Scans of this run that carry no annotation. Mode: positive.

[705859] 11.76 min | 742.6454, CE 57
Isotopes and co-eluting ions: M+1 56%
105.0363, 0.614
107.0834, 0.631
109.0966, 0.106
119.0857, 0.273
124.9977, 0.357
133.0960, 0.253
144.0898, 0.541
164.1512, 0.158
184.0705, 1.000
189.1276, 0.448
203.1384, 0.062
219.1674, 0.601
220.1739, 0.192
228.2306, 0.617
250.2507, 0.111
251.1004, 0.256
282.2584, 0.153
282.2818, 0.303
401.1263, 0.376
448.2180, 0.071
653.1956, 0.057

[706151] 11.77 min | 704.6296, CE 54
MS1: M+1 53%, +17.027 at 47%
109.1017, 0.190
123.1136, 0.074
124.9958, 0.121
125.0573, 0.065
125.0929, 0.056
163.1473, 0.084
172.1145, 0.076
184.0716, 1.000
185.0748, 0.140
201.1613, 0.073
332.2946, 0.041

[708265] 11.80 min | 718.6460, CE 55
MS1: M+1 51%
162.1341, 0.467
165.1624, 0.962
175.1619, 0.550
184.0679, 1.000
213.1613, 0.652
293.3029, 0.444
320.3295, 0.183

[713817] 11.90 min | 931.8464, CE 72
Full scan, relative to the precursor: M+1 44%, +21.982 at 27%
100.1083, 0.067
138.1329, 0.327
159.1152, 0.155
191.7856, 0.449
274.7719, 0.248
275.1956, 0.225
278.2878, 0.179
292.9660, 1.000
406.4023, 0.094
554.3348, 0.055

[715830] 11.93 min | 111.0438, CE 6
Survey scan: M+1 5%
111.0436, 1.000
111.0879, 0.010
111.3523, 0.011

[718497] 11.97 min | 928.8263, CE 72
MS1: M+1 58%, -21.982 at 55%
107.0833, 0.870
109.1001, 0.198
111.1182, 0.848
136.1183, 1.000
159.1193, 0.637
169.0983, 0.647
229.1941, 0.435
526.3113, 0.521

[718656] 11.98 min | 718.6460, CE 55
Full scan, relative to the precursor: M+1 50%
107.0867, 0.418
109.1001, 0.711
115.0763, 0.361
230.2180, 0.883
255.2225, 0.669
282.2759, 0.854
418.3166, 1.000
466.5284, 0.220
514.2607, 0.223
715.4903, 0.156
716.7844, 0.684

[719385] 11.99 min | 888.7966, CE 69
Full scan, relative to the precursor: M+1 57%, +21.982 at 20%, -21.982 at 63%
107.0835, 0.505
108.0441, 0.356
121.0127, 0.714
121.0979, 0.893
122.0991, 0.405
123.1135, 0.350
135.0788, 0.794
136.9283, 0.577
150.1341, 0.269
162.9469, 1.000
184.0708, 0.328
207.1736, 0.343
224.0511, 0.308
231.2020, 0.603
245.2396, 0.372
264.2633, 0.784
266.2043, 0.547
267.2663, 0.400
268.2938, 0.293
430.3355, 0.282
487.2063, 0.697
660.2785, 0.364

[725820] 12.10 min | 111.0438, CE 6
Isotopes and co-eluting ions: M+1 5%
110.0353, 0.012
110.0595, 0.027
111.0439, 1.000
111.0755, 0.009

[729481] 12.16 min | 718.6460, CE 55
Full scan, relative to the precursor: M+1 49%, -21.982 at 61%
122.1070, 0.163
123.1166, 0.663
149.1288, 0.585
154.1290, 0.228
184.0712, 1.000
282.2725, 0.342
283.2774, 0.478
385.2213, 0.734
385.3278, 0.854

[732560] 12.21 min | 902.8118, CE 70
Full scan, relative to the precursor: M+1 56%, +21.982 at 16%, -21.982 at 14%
105.0675, 0.465
112.1182, 0.744
119.0819, 0.377
160.0828, 1.000
184.0724, 0.871
237.1334, 0.295
270.0363, 0.232
556.3538, 0.194
653.6016, 0.218

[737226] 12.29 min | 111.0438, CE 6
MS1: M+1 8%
111.0185, 0.030
111.0438, 1.000
111.0781, 0.037
111.0989, 0.033

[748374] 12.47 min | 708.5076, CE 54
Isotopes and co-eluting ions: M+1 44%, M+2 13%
133.1020, 0.055
147.1114, 0.069
157.0873, 0.061
169.0213, 0.048
205.1237, 0.070
207.9563, 0.050
221.1517, 0.045
269.2415, 0.133
283.2655, 0.050
295.1099, 0.040
327.0755, 0.128
329.1914, 0.064
383.1379, 0.323
439.1996, 1.000
495.2620, 0.753
551.3219, 0.155
556.3442, 0.042

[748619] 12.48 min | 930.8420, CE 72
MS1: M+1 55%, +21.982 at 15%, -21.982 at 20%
111.0413, 0.592
121.0975, 0.250
125.0979, 0.188
137.1319, 0.597
146.9846, 0.585
150.1085, 0.240
157.0874, 0.199
164.9219, 0.562
184.0724, 0.879
190.8470, 0.495
192.9531, 0.322
222.9004, 0.478
254.8169, 0.510
264.2668, 1.000
274.9630, 0.193
278.9956, 0.278
292.2986, 0.449
368.3828, 0.875
383.0984, 0.535
425.2686, 0.367
688.5217, 0.600
928.0093, 0.212

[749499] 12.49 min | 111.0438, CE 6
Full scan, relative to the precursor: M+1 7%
110.0527, 0.053
111.0219, 0.008
111.0439, 1.000
111.0807, 0.028
111.1153, 0.026

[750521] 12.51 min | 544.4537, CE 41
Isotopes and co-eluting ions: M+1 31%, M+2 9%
104.1060, 0.557
114.0884, 0.490
115.0054, 0.395
124.9975, 0.670
180.0905, 0.335
182.0441, 0.468
184.0716, 1.000
212.0898, 0.350
241.2325, 0.449
248.8044, 0.489
256.2361, 0.350
296.1187, 0.560
303.3025, 0.417
337.1848, 0.400
343.1676, 0.384
372.6784, 0.351
389.0448, 0.338
404.3600, 0.508
449.0481, 0.350
456.3773, 0.460
502.1858, 0.383
503.2164, 0.385

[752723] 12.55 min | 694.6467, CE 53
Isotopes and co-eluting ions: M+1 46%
114.0922, 0.610
147.1150, 1.000
158.0904, 0.910
159.1149, 0.715
184.1653, 0.433
247.2430, 0.289
284.2630, 0.218
337.3778, 0.073
383.1325, 0.713
435.3319, 0.363
495.2535, 0.939
514.1422, 0.087

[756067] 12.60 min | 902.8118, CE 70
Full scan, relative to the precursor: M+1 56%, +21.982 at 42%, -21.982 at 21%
109.1002, 1.000
140.9008, 0.712
162.9486, 0.255
175.1429, 0.245
184.0711, 0.588
224.0510, 0.109
224.0823, 0.060
247.2516, 0.144
256.8165, 0.125
278.9997, 0.696
298.8026, 0.195
312.2997, 0.099
388.2278, 0.362
423.2171, 0.494
568.8926, 0.136
570.9304, 0.511
623.1799, 0.134
636.6525, 0.850
735.3445, 0.087

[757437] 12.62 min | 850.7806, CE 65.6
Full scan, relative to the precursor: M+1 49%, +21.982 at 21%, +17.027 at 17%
110.0698, 0.533
111.0806, 0.303
115.0636, 0.234
124.9980, 0.469
150.0532, 0.326
184.0721, 1.000
184.9318, 0.389
213.1604, 0.493
257.0169, 0.332
264.2666, 0.588
266.9891, 0.328
327.2837, 0.246
340.3549, 0.254
348.3618, 0.330
365.1599, 0.250
378.7421, 0.255
401.8300, 0.271
428.6697, 0.223
513.3213, 0.439
567.6231, 0.412
602.2971, 0.290
746.2620, 0.382

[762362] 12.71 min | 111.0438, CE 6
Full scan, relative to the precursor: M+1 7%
110.0588, 0.037
111.0433, 1.000

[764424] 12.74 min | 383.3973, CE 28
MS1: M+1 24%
110.1027, 1.000
117.0668, 0.697
123.0406, 0.488
123.0892, 0.816
130.1557, 0.952
135.1171, 0.235
137.1280, 0.691
138.9071, 0.477
148.9359, 0.222
177.1291, 0.500
180.0999, 0.948
201.1626, 0.493
212.0543, 0.663
218.9666, 0.623
229.0834, 0.717
239.0895, 0.839
257.2234, 0.468
264.7742, 0.481
280.2172, 0.241
300.2753, 0.388
325.1721, 0.633
367.1051, 0.225

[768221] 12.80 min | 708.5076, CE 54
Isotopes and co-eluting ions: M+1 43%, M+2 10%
122.1031, 0.108
124.9987, 0.082
133.0842, 0.102
166.1226, 0.061
184.0720, 0.139
191.1785, 0.063
199.1671, 0.060
201.1095, 0.084
230.1177, 0.042
237.0637, 0.061
240.0544, 0.067
247.2026, 0.050
251.0447, 0.061
266.1928, 0.061
283.2598, 0.056
327.0768, 0.271
383.1390, 0.288
439.2015, 0.928
495.2644, 1.000
551.3215, 0.079

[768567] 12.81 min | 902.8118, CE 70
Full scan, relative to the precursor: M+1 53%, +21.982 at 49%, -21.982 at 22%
107.0833, 0.628
111.1173, 0.641
114.0915, 0.816
127.0315, 0.474
135.1165, 0.424
142.9342, 0.502
147.1197, 0.819
166.0630, 0.754
168.1466, 0.723
177.1238, 0.336
184.0708, 0.695
198.8578, 0.852
209.0062, 0.655
229.0678, 1.000
262.1400, 0.398
281.0069, 0.581
288.1930, 0.410
357.1463, 0.708
396.0891, 0.567
443.2445, 0.645
478.3282, 0.263
560.6335, 0.257

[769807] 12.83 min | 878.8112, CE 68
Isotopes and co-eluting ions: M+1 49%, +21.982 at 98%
107.0833, 0.095
108.0804, 0.171
111.0549, 0.046
124.9986, 0.058
137.0667, 0.088
184.0708, 1.000
208.0012, 0.174
227.2002, 0.063
253.2679, 0.080
279.8414, 0.060
348.9926, 0.141
412.2062, 0.057
413.7867, 0.094
425.2091, 0.072
460.9791, 0.041
465.2219, 0.071
497.3278, 0.057
718.3644, 0.048
728.4052, 0.077
804.4626, 0.127
841.9628, 0.182
876.5875, 0.042

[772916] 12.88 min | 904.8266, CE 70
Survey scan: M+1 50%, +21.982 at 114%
104.1023, 0.316
105.0320, 1.000
105.0675, 0.358
110.1062, 0.441
132.0414, 0.308
184.0708, 0.378
207.9704, 0.370
210.0308, 0.769
256.8190, 0.053
328.8816, 0.438
360.6895, 0.198
370.7123, 0.203
391.1566, 0.263
407.4045, 0.406
415.1812, 0.377
504.3397, 0.306
692.4433, 0.293

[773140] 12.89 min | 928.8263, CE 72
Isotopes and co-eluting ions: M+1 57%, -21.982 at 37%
104.1072, 0.373
125.0008, 0.477
137.0585, 0.382
141.1086, 1.000
159.1149, 0.750
167.0742, 0.449
178.9287, 0.540
184.0726, 0.401
235.0158, 0.158
252.9910, 0.652
264.2644, 0.432
310.7526, 0.106
349.3642, 0.157
443.2458, 0.253
445.2483, 0.435
450.6602, 0.099
477.9904, 0.320
581.6832, 0.144
610.6049, 0.128
617.4250, 0.131
674.9709, 0.610
707.3835, 0.212

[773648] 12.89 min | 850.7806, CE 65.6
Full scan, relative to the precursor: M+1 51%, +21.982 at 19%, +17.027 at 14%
109.1001, 0.156
112.0740, 0.254
117.0684, 0.144
131.0831, 0.270
135.1177, 0.101
184.0713, 1.000
193.1531, 0.178
213.2377, 0.383
214.0584, 0.507
248.8037, 0.099
250.2482, 0.292
260.8110, 0.174
279.2474, 0.179
306.7582, 0.285
347.1657, 0.268
440.2066, 0.131
488.1823, 0.098
500.6573, 0.270
510.2880, 0.339
588.5052, 0.122
603.5284, 0.190
714.6505, 0.321

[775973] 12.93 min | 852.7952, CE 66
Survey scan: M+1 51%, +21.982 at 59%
109.1001, 0.517
173.0885, 0.234
184.0710, 1.000
185.0691, 0.286
233.0736, 0.103
234.1078, 0.414
250.2507, 0.367
254.2455, 0.485
254.8181, 0.052
279.1901, 0.518
282.2592, 0.170
312.3293, 0.131
378.4026, 0.139
407.1211, 0.126
432.6909, 0.203
443.1123, 0.762
490.1871, 0.355
536.5635, 0.278
561.2697, 0.281
578.5528, 0.140
657.2657, 0.204
712.4396, 0.308

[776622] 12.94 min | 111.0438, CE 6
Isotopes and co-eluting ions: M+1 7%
111.0208, 0.012
111.0437, 1.000
111.0791, 0.094

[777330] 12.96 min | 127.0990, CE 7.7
102.0559, 1.000
109.0055, 0.718
110.0703, 0.324
112.1009, 0.262

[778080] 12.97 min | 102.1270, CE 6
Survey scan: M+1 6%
102.0906, 0.031
102.1266, 1.000

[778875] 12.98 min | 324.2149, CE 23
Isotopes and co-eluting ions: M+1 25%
100.0760, 0.143
105.0318, 0.114
107.0836, 0.088
110.1027, 0.061
113.0582, 0.130
135.1144, 0.135
147.0768, 0.095
149.0221, 1.000
165.1241, 0.087
177.0336, 0.128
186.2196, 0.067
193.1240, 0.099
194.0882, 0.101
229.0824, 0.099
229.1153, 0.123
231.1118, 0.071
242.1255, 0.075
260.0691, 0.065
265.0742, 0.062
268.1739, 0.063
306.1293, 0.065
308.1008, 0.098

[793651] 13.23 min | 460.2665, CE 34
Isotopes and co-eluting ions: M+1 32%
107.0839, 0.271
108.0838, 0.068
109.0274, 0.046
111.0419, 0.116
112.0482, 0.044
113.0603, 0.087
114.0616, 0.040
117.0532, 0.054
119.0846, 1.000
120.0880, 0.071
129.0532, 0.075
135.0789, 0.450
136.0837, 0.057
146.9824, 0.050
233.0622, 0.086
245.1375, 0.043
270.1499, 0.040
326.0273, 0.048

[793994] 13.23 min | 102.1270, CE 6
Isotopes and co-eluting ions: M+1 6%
101.0585, 0.014
102.0903, 0.026
102.1009, 0.017
102.1268, 1.000

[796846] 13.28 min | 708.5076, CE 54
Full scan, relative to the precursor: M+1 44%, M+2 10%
105.1101, 0.074
112.8942, 0.103
114.0959, 0.053
125.0959, 0.042
142.0943, 0.102
164.0798, 0.042
187.0977, 0.078
277.0900, 0.063
327.0754, 0.308
383.1366, 0.590
394.1516, 0.056
439.0310, 0.041
439.2010, 1.000
495.2625, 0.852
551.3222, 0.052

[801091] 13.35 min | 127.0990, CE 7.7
101.0584, 0.802
111.0439, 1.000

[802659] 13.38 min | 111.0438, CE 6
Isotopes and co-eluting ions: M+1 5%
111.0438, 1.000
111.0780, 0.053

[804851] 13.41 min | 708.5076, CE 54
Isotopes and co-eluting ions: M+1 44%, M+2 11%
108.0911, 0.052
117.0536, 0.086
135.0789, 0.205
162.1243, 0.074
228.1568, 0.042
256.1788, 0.103
259.1660, 0.049
324.9903, 0.194
327.0801, 0.172
368.3824, 0.137
371.1560, 0.064
383.1372, 0.490
439.1985, 0.937
440.1996, 0.068
495.2617, 1.000
548.4236, 0.054
551.3088, 0.068
573.8806, 0.065
706.5214, 0.040

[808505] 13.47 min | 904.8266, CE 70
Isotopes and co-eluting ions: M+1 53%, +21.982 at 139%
107.0858, 0.322
109.0640, 0.621
111.0402, 0.423
111.1138, 0.546
114.0922, 0.267
119.0840, 0.944
126.0991, 0.386
135.1149, 0.423
151.1130, 0.365
158.0930, 0.250
184.0725, 1.000
228.1517, 0.582
252.8024, 0.310
269.8647, 0.339
292.2928, 0.582
324.3239, 0.337
328.7174, 0.449
362.6991, 0.377
493.2602, 0.295
532.5830, 0.394
549.1489, 0.593
755.3340, 0.282

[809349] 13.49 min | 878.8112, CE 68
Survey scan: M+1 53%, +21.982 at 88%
104.0206, 0.323
104.9390, 0.355
107.0046, 0.443
121.1008, 0.316
124.9994, 0.782
131.0831, 0.429
162.0855, 0.269
184.0722, 0.469
217.1922, 0.418
229.1203, 0.333
244.0188, 0.545
264.2689, 0.641
265.2681, 0.697
300.7428, 0.272
308.7541, 0.330
377.0076, 0.370
396.4020, 0.469
430.4478, 0.354
577.3390, 0.326
608.1833, 1.000
684.1845, 0.530
876.6050, 0.322

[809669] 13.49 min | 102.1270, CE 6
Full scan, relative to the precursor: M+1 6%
101.0793, 0.011
102.1272, 1.000
102.2382, 0.021

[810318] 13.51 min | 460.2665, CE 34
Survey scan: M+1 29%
107.0841, 0.129
112.0444, 0.040
119.0848, 1.000
120.0879, 0.178
129.0552, 0.087
135.0787, 0.391
136.0807, 0.054
145.0992, 0.041
178.1140, 0.042
350.0737, 0.047

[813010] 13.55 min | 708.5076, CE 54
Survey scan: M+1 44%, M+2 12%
201.0540, 0.048
217.8758, 0.055
233.0325, 0.063
307.1069, 0.063
327.0775, 0.068
383.1372, 0.594
383.9577, 0.064
439.1995, 1.000
495.2641, 0.635
551.3237, 0.136

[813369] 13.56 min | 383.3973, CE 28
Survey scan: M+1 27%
101.0584, 0.582
105.0319, 0.817
105.0675, 0.456
127.1130, 0.307
139.1088, 0.495
145.1044, 0.240
150.0925, 0.627
157.1011, 0.766
173.0936, 0.561
177.1628, 0.295
183.1742, 0.397
184.1065, 0.571
219.2087, 1.000
226.8642, 0.307
237.0740, 0.212
241.0807, 0.241
256.1765, 0.320
281.1361, 0.229
307.1234, 0.381
327.1157, 0.469
340.3547, 0.216
347.2383, 0.874

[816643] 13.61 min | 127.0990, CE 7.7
108.0767, 1.000

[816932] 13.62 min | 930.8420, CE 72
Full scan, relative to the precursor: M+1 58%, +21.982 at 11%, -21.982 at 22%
104.1059, 0.434
105.0675, 0.572
109.0986, 0.361
125.0025, 0.318
163.0181, 0.695
164.0121, 1.000
184.0709, 0.454
186.9906, 0.282
196.8636, 0.298
228.2092, 0.330
235.2015, 0.505
245.0061, 0.318
249.2163, 0.536
254.8219, 0.301
261.1148, 0.302
273.9696, 0.291
276.2643, 0.432
370.7061, 0.257
376.3857, 0.363
413.1329, 0.385
575.4131, 0.333
714.4024, 0.313

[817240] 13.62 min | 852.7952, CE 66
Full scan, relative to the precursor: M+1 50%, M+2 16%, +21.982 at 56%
112.0760, 0.396
116.0536, 0.302
124.9873, 0.447
125.0930, 0.457
137.0952, 0.268
143.0967, 0.612
163.1077, 0.705
177.0558, 1.000
184.0712, 0.384
204.0972, 0.328
211.0615, 0.589
221.1154, 0.316
242.0225, 0.343
245.2243, 0.588
256.8218, 0.294
279.2706, 0.419
300.7438, 0.706
327.1912, 0.524
330.1976, 0.511
340.7982, 0.337
411.1320, 0.294
666.7373, 0.337

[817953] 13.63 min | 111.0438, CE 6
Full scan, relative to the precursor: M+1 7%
110.0567, 0.039
111.0438, 1.000
111.0805, 0.027
111.2311, 0.015
111.3695, 0.018

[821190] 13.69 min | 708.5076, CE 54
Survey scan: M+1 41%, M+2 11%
327.0777, 0.109
383.1372, 0.298
439.1995, 1.000
495.2608, 0.638
551.3264, 0.069

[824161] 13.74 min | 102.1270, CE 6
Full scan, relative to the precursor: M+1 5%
102.1269, 1.000

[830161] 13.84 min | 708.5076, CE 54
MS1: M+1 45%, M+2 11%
101.0593, 0.045
106.0206, 0.046
124.9960, 0.059
163.0353, 0.042
186.0702, 0.046
227.2003, 0.049
237.1173, 0.043
241.1022, 0.050
293.2999, 0.042
327.0733, 0.086
338.9360, 0.041
383.1378, 0.509
439.1995, 0.680
495.2621, 1.000
551.3275, 0.089

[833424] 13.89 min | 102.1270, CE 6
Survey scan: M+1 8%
102.0903, 0.012
102.1269, 1.000

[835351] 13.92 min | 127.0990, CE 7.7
112.0369, 1.000

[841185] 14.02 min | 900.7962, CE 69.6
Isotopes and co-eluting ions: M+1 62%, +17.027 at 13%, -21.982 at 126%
100.0735, 0.338
104.1045, 0.392
107.0842, 0.892
109.1005, 1.000
110.1015, 0.620
121.1013, 0.314
125.0575, 0.497
135.1175, 0.335
139.1087, 0.394
177.1616, 0.380
205.1531, 0.440
227.2106, 0.313
254.8218, 0.360
264.2673, 0.346
274.2129, 0.311
312.7530, 0.508
339.1479, 0.404
362.8884, 0.466
432.6952, 0.543
541.0121, 0.379
588.2959, 0.431
785.3162, 0.535

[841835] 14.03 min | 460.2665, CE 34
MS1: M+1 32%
105.0677, 0.061
107.0831, 0.164
111.0240, 0.040
119.0849, 1.000
120.0883, 0.254
121.0632, 0.068
129.0534, 0.070
132.0646, 0.043
135.0786, 0.504
136.0823, 0.208
150.1344, 0.041
179.0314, 0.047
291.1926, 0.052
299.0536, 0.061
444.2277, 0.042

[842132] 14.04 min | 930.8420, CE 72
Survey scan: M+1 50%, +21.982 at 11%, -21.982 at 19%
106.0659, 0.512
109.0965, 0.651
121.0972, 0.236
124.1200, 1.000
127.0958, 0.738
163.0118, 0.464
211.1471, 0.235
213.1257, 0.650
231.0511, 0.243
236.2376, 0.491
237.0642, 0.788
263.0769, 0.219
306.7634, 0.330
308.7581, 0.699
313.1830, 0.392
351.1165, 0.257
358.2666, 0.728
386.3760, 0.343
412.3259, 0.418
420.6632, 0.385
565.6914, 0.252
898.3957, 0.260

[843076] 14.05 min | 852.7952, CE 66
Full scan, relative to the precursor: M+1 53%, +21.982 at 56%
108.0892, 0.732
111.0811, 0.704
114.0885, 0.862
119.0820, 0.586
123.1135, 0.781
129.0967, 0.452
135.0398, 0.582
155.1047, 0.608
182.1528, 0.382
184.0708, 1.000
186.0749, 0.441
198.9215, 0.195
217.1920, 0.453
248.0519, 0.622
283.2606, 0.480
308.7577, 0.311
312.1914, 0.539
318.7866, 0.195
413.1683, 0.282
468.2262, 0.213
481.2281, 0.290
850.5828, 0.341

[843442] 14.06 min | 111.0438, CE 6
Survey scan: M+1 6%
110.0698, 0.006
111.0432, 1.000
111.0807, 0.101
111.0916, 0.072
111.1356, 0.011

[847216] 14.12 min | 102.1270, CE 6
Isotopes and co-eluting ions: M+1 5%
102.0446, 0.020
102.0902, 0.035
102.1273, 1.000
102.2769, 0.028
102.5952, 0.014

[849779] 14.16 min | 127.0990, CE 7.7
126.1282, 0.907
127.0198, 0.717
127.0747, 1.000

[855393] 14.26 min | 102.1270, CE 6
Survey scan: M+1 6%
102.0340, 0.010
102.0911, 0.037
102.1265, 1.000
102.3473, 0.012

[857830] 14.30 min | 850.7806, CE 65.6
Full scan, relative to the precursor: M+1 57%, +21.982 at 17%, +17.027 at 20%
114.0861, 0.979
123.1287, 0.158
135.1165, 0.606
149.1302, 0.740
154.0727, 0.711
155.1033, 0.100
184.0719, 1.000
226.2510, 0.249
239.1049, 0.347
243.1833, 0.604
247.2412, 0.341
257.2517, 0.654
266.7784, 0.373
283.2833, 0.594
310.3114, 0.170
315.1342, 0.392
403.7998, 0.155
438.1047, 0.634
488.2977, 0.077
701.5406, 0.250
731.4254, 0.294
773.3579, 0.544

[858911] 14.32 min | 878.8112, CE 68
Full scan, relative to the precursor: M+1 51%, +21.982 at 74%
107.0834, 0.688
109.0975, 0.730
110.1027, 1.000
112.0738, 0.428
121.0970, 0.435
135.1166, 0.403
154.1244, 0.708
174.9833, 0.408
184.0703, 0.697
228.1618, 0.919
267.2849, 0.660
268.2404, 0.570
273.9593, 0.504
299.2102, 0.362
308.7636, 0.556
331.1288, 0.508
374.7263, 0.951
424.6728, 0.384
426.6703, 0.600
456.8829, 0.460
547.1019, 0.450
705.3000, 0.325

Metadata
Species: Homo sapiens
MS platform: Agilent 6550 QTOF
Material: follicular fluid
Method: RPLC positive mode
Clinical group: unexplained infertility
This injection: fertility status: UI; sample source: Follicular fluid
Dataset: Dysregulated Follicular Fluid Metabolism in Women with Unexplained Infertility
